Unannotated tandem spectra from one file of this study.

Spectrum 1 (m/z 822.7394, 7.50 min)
# m/e	int
822.7449	100

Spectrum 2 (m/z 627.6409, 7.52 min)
# m/e	int
271.3120	2
591.6205	3
609.6320	55
627.6453	100

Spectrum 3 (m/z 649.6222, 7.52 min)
# m/e	int
403.3442	63
647.4428	59
647.4629	74
647.4937	100
647.5201	76

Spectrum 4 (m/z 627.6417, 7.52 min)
# m/e	int
271.3121	11
289.3230	4
289.3264	3
591.6207	13
609.6329	71
627.6418	100

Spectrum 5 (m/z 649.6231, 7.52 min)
# m/e	int
403.3459	100
626.6328	41
647.4645	49
647.4984	61

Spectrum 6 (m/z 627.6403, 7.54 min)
# m/e	int
271.3128	3
591.6196	2
609.6306	40
627.6429	100

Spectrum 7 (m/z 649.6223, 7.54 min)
# m/e	int
403.3440	1
647.4681	1
647.4822	1
647.5209	1
649.6130	100

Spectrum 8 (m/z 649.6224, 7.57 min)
# m/e	int
649.6315	100

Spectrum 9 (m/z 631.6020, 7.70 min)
# m/e	int
264.2451	1
332.3243	14
343.3126	1
344.3228	14
596.5707	15
613.5717	2
614.5826	9
629.5474	1
631.5995	100

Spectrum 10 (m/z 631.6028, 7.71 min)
# m/e	int
264.2457	1
332.3257	24
343.3148	2
344.3243	19
350.3321	1
595.5655	1
596.5721	25
613.5750	4
614.5789	8
629.5634	1
629.5883	1
629.6008	1
631.5983	100

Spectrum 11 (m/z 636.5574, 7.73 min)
# m/e	int
636.5674	100

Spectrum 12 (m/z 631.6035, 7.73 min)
# m/e	int
332.3215	10
344.3209	8
596.5664	10
613.5684	2
614.5754	4
631.6018	100
